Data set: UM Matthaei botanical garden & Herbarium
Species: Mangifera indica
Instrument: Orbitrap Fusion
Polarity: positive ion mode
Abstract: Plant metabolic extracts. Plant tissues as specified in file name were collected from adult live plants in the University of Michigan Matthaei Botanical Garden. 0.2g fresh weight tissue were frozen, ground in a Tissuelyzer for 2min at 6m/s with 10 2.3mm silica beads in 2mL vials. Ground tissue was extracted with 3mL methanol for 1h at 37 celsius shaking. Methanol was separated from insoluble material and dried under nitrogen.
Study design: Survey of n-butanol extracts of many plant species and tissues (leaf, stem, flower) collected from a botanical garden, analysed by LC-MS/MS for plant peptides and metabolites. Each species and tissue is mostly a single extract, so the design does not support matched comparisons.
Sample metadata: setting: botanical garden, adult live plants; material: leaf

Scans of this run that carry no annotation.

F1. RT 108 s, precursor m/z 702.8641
n,Peak m/z,rel_int
1,90.977,66
2,158.964,146
3,226.951,999
4,294.939,58
5,362.926,191
6,430.914,40

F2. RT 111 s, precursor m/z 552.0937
n,Peak m/z,rel_int
1,363.029,125
2,373.014,395
3,386.044,626
4,387.028,328
5,391.022,204
6,399.026,286
7,414.040,349
8,429.039,187
9,465.061,999
10,506.089,204

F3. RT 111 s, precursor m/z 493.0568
n,Peak m/z,rel_int
1,349.013,48
2,363.029,74
3,373.013,409
4,385.014,46
5,387.028,37
6,389.046,29
7,391.024,228
8,399.028,79
9,465.061,999
10,493.054,31

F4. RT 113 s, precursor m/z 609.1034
n,Peak m/z,rel_int
1,363.029,401
2,387.028,276
3,399.029,380
4,405.039,154
5,411.029,140
6,429.039,999
7,441.040,388
8,465.061,535
9,471.051,169
10,489.061,149

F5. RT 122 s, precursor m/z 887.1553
n,Peak m/z,rel_int
1,343.015,195
2,361.023,870
3,379.034,999
4,391.035,208
5,403.034,421
6,421.044,217
7,463.054,515
8,479.028,336
9,481.064,296
10,647.072,253

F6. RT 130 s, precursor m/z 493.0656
n,Peak m/z,rel_int
1,186.029,75
2,324.840,77
3,327.019,166
4,345.028,999
5,363.038,973
6,375.041,159
7,387.039,128
8,405.048,85
9,447.059,95
10,465.074,105

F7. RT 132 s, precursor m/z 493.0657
n,Peak m/z,rel_int
1,327.017,90
2,338.008,82
3,338.043,103
4,338.101,68
5,345.027,943
6,363.038,999
7,375.040,103
8,405.048,128
9,447.060,84
10,465.073,146

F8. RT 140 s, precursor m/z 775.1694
n,Peak m/z,rel_int
1,311.054,34
2,341.063,54
3,349.051,25
4,367.064,501
5,367.110,25
6,395.075,24
7,413.084,102
8,431.095,999

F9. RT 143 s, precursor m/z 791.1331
n,Peak m/z,rel_int
1,327.016,145
2,345.028,813
3,363.038,999
4,375.040,150
5,383.096,209
6,387.037,166
7,405.046,90
8,447.062,203
9,465.069,243
10,671.090,421

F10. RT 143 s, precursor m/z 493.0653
n,Peak m/z,rel_int
1,327.018,104
2,345.028,999
3,357.028,47
4,363.038,941
5,373.011,47
6,375.037,143
7,387.038,82
8,405.049,141
9,447.063,52
10,465.068,186

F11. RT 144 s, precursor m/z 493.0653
n,Peak m/z,rel_int
1,327.017,150
2,333.028,39
3,345.028,996
4,363.038,999
5,375.040,181
6,381.051,61
7,387.038,65
8,405.047,196
9,447.056,111
10,465.064,133

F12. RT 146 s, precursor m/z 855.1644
n,Peak m/z,rel_int
1,327.019,149
2,345.028,999
3,363.038,868
4,375.038,265
5,387.037,212
6,405.049,207
7,431.097,260
8,447.047,299
9,465.070,466
10,615.080,757

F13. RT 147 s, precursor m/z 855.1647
n,Peak m/z,rel_int
1,327.019,157
2,345.028,999
3,363.038,825
4,375.038,236
5,387.038,131
6,405.050,181
7,431.095,174
8,447.049,354
9,465.072,260
10,615.080,661

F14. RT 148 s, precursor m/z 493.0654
n,Peak m/z,rel_int
1,327.016,121
2,345.028,889
3,363.039,999
4,375.039,142
5,381.050,69
6,387.041,66
7,393.049,70
8,405.047,128
9,447.063,70
10,465.068,111

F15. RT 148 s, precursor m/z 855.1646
n,Peak m/z,rel_int
1,327.020,123
2,345.028,999
3,363.038,900
4,375.039,259
5,387.039,139
6,405.050,228
7,431.094,173
8,447.050,320
9,465.072,436
10,615.080,680

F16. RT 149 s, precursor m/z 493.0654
n,Peak m/z,rel_int
1,327.016,99
2,333.028,41
3,345.028,971
4,363.038,999
5,375.038,157
6,381.048,44
7,387.036,80
8,405.047,145
9,447.059,89
10,465.069,96

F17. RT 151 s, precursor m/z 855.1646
n,Peak m/z,rel_int
1,327.018,143
2,345.028,999
3,363.038,904
4,375.039,315
5,387.039,156
6,393.049,97
7,405.047,203
8,447.056,378
9,465.070,270
10,615.080,600

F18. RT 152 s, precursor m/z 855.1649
n,Peak m/z,rel_int
1,327.019,157
2,345.028,999
3,363.039,892
4,375.037,214
5,387.037,208
6,405.048,182
7,431.093,100
8,447.054,329
9,465.070,359
10,615.080,584

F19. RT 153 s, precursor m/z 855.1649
n,Peak m/z,rel_int
1,327.019,130
2,345.027,999
3,363.039,929
4,375.039,255
5,387.038,246
6,393.048,106
7,405.050,200
8,447.056,421
9,465.069,469
10,615.081,595

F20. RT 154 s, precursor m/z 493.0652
n,Peak m/z,rel_int
1,327.017,122
2,335.043,39
3,345.028,936
4,357.029,40
5,363.038,999
6,375.039,185
7,387.035,100
8,405.046,155
9,447.057,83
10,465.068,109

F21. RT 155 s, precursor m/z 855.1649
n,Peak m/z,rel_int
1,327.019,114
2,345.028,999
3,363.038,910
4,375.039,255
5,387.035,163
6,405.048,224
7,431.097,66
8,447.058,414
9,465.071,330
10,615.081,661

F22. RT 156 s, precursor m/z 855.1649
n,Peak m/z,rel_int
1,327.019,140
2,345.028,990
3,357.029,89
4,363.038,999
5,375.038,215
6,387.037,248
7,405.050,219
8,447.058,501
9,465.069,388
10,615.080,659

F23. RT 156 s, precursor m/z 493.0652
n,Peak m/z,rel_int
1,327.017,134
2,335.044,64
3,345.028,995
4,363.038,999
5,375.040,189
6,381.051,42
7,387.036,104
8,405.048,174
9,447.060,84
10,465.069,93

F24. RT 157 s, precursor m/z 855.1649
n,Peak m/z,rel_int
1,327.018,91
2,345.028,999
3,363.038,912
4,375.039,239
5,387.038,190
6,393.048,79
7,405.046,170
8,447.059,455
9,465.070,301
10,615.081,486

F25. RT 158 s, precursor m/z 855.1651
n,Peak m/z,rel_int
1,327.019,108
2,345.028,999
3,363.038,830
4,375.038,195
5,387.038,164
6,393.049,78
7,405.049,167
8,447.059,452
9,465.071,333
10,615.080,587

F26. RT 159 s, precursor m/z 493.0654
n,Peak m/z,rel_int
1,327.017,97
2,335.043,54
3,345.028,999
4,363.039,876
5,375.038,156
6,381.050,39
7,387.036,98
8,405.049,144
9,447.056,71
10,465.069,95

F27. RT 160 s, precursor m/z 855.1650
n,Peak m/z,rel_int
1,327.015,139
2,345.028,999
3,363.038,924
4,375.038,208
5,387.038,201
6,393.049,82
7,405.049,179
8,447.058,529
9,465.071,368
10,615.081,641

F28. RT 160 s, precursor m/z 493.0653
n,Peak m/z,rel_int
1,327.016,98
2,335.045,44
3,345.028,999
4,363.038,986
5,375.039,156
6,381.050,45
7,387.036,81
8,405.047,162
9,447.061,62
10,465.072,96

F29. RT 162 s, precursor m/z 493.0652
n,Peak m/z,rel_int
1,144.081,67
2,327.018,114
3,345.028,976
4,363.038,999
5,375.038,142
6,381.050,44
7,387.036,93
8,405.046,158
9,447.060,73
10,465.070,97

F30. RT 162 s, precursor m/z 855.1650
n,Peak m/z,rel_int
1,327.018,170
2,345.028,999
3,363.038,933
4,375.039,273
5,387.038,229
6,405.046,184
7,411.046,67
8,447.059,473
9,465.070,416
10,615.081,661

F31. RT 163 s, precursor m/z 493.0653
n,Peak m/z,rel_int
1,144.081,63
2,327.017,126
3,345.028,953
4,363.039,999
5,375.039,168
6,381.049,47
7,387.036,86
8,405.047,141
9,447.056,77
10,465.070,81

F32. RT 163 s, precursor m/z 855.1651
n,Peak m/z,rel_int
1,327.016,149
2,345.028,999
3,363.039,819
4,375.039,202
5,387.038,210
6,393.050,70
7,405.047,154
8,447.058,433
9,465.070,334
10,615.081,540

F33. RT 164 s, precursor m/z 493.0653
n,Peak m/z,rel_int
1,144.081,52
2,327.017,85
3,335.043,49
4,345.028,980
5,363.038,999
6,375.039,174
7,387.035,85
8,405.048,146
9,447.061,83
10,465.068,88

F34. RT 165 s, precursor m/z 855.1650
n,Peak m/z,rel_int
1,327.017,113
2,345.028,999
3,363.039,851
4,375.039,321
5,387.038,222
6,393.049,87
7,405.048,196
8,447.059,479
9,465.070,385
10,615.081,616

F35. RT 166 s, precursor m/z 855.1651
n,Peak m/z,rel_int
1,327.018,180
2,345.028,999
3,363.038,950
4,375.038,213
5,387.037,201
6,405.048,239
7,447.058,532
8,465.071,425
9,615.080,579
10,735.123,65

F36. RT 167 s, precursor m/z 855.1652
n,Peak m/z,rel_int
1,327.017,166
2,345.028,999
3,351.030,84
4,363.038,912
5,375.038,253
6,387.036,222
7,405.048,186
8,447.060,427
9,465.070,304
10,615.080,522

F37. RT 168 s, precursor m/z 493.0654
n,Peak m/z,rel_int
1,321.027,39
2,327.018,137
3,335.044,51
4,345.028,999
5,363.038,971
6,375.038,186
7,387.036,83
8,405.049,173
9,447.061,91
10,465.069,106

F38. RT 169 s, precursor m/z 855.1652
n,Peak m/z,rel_int
1,327.017,117
2,345.028,999
3,363.039,849
4,375.038,224
5,387.037,220
6,393.050,73
7,405.047,187
8,447.059,496
9,465.071,339
10,615.081,593

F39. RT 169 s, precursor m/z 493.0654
n,Peak m/z,rel_int
1,327.017,135
2,335.043,53
3,345.028,968
4,363.039,999
5,375.037,152
6,381.047,56
7,387.035,79
8,405.047,162
9,447.057,74
10,465.070,109

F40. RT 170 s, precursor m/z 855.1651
n,Peak m/z,rel_int
1,327.017,145
2,345.028,999
3,363.038,971
4,375.038,222
5,387.038,220
6,393.049,68
7,405.048,210
8,447.059,499
9,465.071,412
10,615.081,565

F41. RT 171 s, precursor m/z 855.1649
n,Peak m/z,rel_int
1,327.016,152
2,345.028,999
3,363.039,978
4,375.038,205
5,387.039,234
6,393.049,85
7,405.048,220
8,447.058,507
9,465.070,375
10,615.080,730

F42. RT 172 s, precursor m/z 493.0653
n,Peak m/z,rel_int
1,327.017,110
2,335.043,39
3,345.028,936
4,363.038,999
5,375.038,131
6,387.038,94
7,393.048,46
8,405.047,170
9,447.058,78
10,465.068,87

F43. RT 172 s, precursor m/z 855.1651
n,Peak m/z,rel_int
1,327.019,117
2,345.028,999
3,363.038,836
4,375.039,253
5,387.036,216
6,393.048,73
7,405.049,169
8,447.058,455
9,465.070,399
10,615.081,588

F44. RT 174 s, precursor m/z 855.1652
n,Peak m/z,rel_int
1,327.017,138
2,345.028,999
3,363.039,914
4,375.039,224
5,387.037,242
6,393.050,59
7,405.049,227
8,447.057,572
9,465.071,352
10,615.081,613

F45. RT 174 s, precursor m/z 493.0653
n,Peak m/z,rel_int
1,327.017,147
2,335.044,66
3,345.028,954
4,363.039,999
5,375.038,156
6,381.051,43
7,387.034,88
8,405.047,168
9,447.060,60
10,465.070,105

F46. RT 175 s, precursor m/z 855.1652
n,Peak m/z,rel_int
1,327.017,147
2,345.028,999
3,363.038,925
4,375.039,241
5,387.038,244
6,396.046,110
7,405.047,157
8,447.059,551
9,465.072,370
10,615.080,588

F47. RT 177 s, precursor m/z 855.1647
n,Peak m/z,rel_int
1,327.016,139
2,345.028,999
3,363.038,867
4,375.038,232
5,387.037,196
6,405.048,202
7,431.095,161
8,447.055,516
9,465.070,328
10,615.080,628

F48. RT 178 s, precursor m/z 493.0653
n,Peak m/z,rel_int
1,327.016,116
2,345.028,959
3,363.038,999
4,375.038,148
5,381.050,51
6,387.038,84
7,393.049,52
8,405.048,157
9,447.061,82
10,465.069,77

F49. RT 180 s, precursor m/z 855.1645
n,Peak m/z,rel_int
1,327.017,121
2,345.028,999
3,363.038,861
4,375.038,224
5,387.037,137
6,405.050,186
7,431.094,421
8,447.047,344
9,465.071,305
10,615.080,535

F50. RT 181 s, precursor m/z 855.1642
n,Peak m/z,rel_int
1,345.028,999
2,363.038,845
3,375.038,249
4,387.037,242
5,405.048,204
6,431.095,707
7,447.056,252
8,447.088,465
9,465.071,442
10,615.080,634

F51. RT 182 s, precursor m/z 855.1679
n,Peak m/z,rel_int
1,345.028,627
2,363.039,557
3,375.039,173
4,387.038,128
5,405.048,122
6,413.084,97
7,431.095,999
8,447.095,829
9,465.071,242
10,615.080,375

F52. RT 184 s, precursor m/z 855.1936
n,Peak m/z,rel_int
1,345.028,128
2,357.059,62
3,363.039,137
4,375.038,46
5,413.083,81
6,429.079,70
7,431.095,999
8,447.091,942
9,465.069,47
10,615.081,85

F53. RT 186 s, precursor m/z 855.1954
n,Peak m/z,rel_int
1,341.064,57
2,345.028,167
3,357.059,40
4,363.038,156
5,413.084,88
6,429.083,78
7,431.095,999
8,447.091,937
9,465.071,56
10,615.083,102

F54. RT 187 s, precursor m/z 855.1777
n,Peak m/z,rel_int
1,327.016,119
2,345.028,999
3,363.038,799
4,375.040,266
5,387.036,188
6,405.047,176
7,431.095,938
8,447.097,772
9,465.070,370
10,615.080,622

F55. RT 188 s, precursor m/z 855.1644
n,Peak m/z,rel_int
1,327.016,140
2,345.028,999
3,363.039,856
4,375.039,199
5,387.037,186
6,405.049,150
7,431.095,168
8,447.058,384
9,465.070,387
10,615.080,586

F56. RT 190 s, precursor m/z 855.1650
n,Peak m/z,rel_int
1,327.016,120
2,345.028,999
3,363.038,899
4,375.039,214
5,387.038,206
6,405.049,222
7,431.097,95
8,447.056,455
9,465.070,397
10,615.081,642

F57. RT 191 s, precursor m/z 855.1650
n,Peak m/z,rel_int
1,327.017,149
2,345.028,999
3,363.038,905
4,375.038,252
5,387.038,207
6,393.049,92
7,405.047,213
8,447.057,511
9,465.071,376
10,615.080,667

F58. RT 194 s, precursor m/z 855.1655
n,Peak m/z,rel_int
1,327.017,207
2,345.028,999
3,363.039,990
4,375.037,224
5,387.038,214
6,405.049,220
7,446.077,91
8,447.058,545
9,465.071,393
10,615.082,663

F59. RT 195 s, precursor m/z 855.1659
n,Peak m/z,rel_int
1,345.028,999
2,363.038,973
3,375.038,228
4,387.036,197
5,405.049,237
6,431.097,131
7,445.073,161
8,447.057,545
9,465.071,357
10,615.080,648

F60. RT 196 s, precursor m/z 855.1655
n,Peak m/z,rel_int
1,327.018,137
2,345.028,999
3,363.038,816
4,375.039,262
5,387.037,217
6,405.049,262
7,431.094,167
8,447.055,474
9,465.070,356
10,615.081,667
